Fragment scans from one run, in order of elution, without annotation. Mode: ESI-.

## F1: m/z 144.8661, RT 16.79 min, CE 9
M/Z	104.993	144.864
INTENSITY	1044	10000

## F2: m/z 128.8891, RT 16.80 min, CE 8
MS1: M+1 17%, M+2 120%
M/Z	100.933	108.972	128.888
INTENSITY	1311	1237	10000

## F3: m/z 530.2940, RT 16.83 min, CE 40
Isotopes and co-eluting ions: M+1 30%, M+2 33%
M/Z	152.993	168.041	224.067	255.228	256.231
INTENSITY	270	309	870	10000	2130

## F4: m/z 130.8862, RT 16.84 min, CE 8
M/Z	104.992	111.980	130.886
INTENSITY	2852	2261	10000

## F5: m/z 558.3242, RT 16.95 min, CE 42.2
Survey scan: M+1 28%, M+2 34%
M/Z	152.970	152.994	168.038	224.065	242.055	281.243	282.250	283.259	284.260	285.266
INTENSITY	323	254	559	1208	210	714	428	10000	1809	374

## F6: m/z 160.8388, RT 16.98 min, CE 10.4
M/Z	116.974	118.893	121.025	125.872	160.838
INTENSITY	647	2622	663	822	10000

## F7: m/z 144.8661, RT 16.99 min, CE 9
M/Z	144.850	144.868
INTENSITY	1594	10000

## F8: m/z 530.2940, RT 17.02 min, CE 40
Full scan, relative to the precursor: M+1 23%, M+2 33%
M/Z	152.994	168.033	224.045	224.065	255.228	256.228	257.226
INTENSITY	286	225	301	960	10000	1851	252

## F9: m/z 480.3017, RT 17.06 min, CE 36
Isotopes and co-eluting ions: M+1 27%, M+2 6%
M/Z	152.993	168.038	210.968	224.066	242.067	244.987	247.059	255.226	255.271	256.231	292.985
INTENSITY	407	429	202	1193	586	319	206	10000	326	2607	227

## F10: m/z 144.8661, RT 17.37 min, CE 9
M/Z	102.031	144.867
INTENSITY	1205	10000

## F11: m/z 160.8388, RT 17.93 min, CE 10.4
M/Z	119.905	145.860	160.840
INTENSITY	861	768	10000

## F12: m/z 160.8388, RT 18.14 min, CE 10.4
M/Z	145.889	160.836
INTENSITY	1572	10000

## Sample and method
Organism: Homo sapiens
MS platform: Agilent 6550 QTOF
Clinical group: unexplained infertility
Method: RPLC negative mode
Material: follicular fluid
This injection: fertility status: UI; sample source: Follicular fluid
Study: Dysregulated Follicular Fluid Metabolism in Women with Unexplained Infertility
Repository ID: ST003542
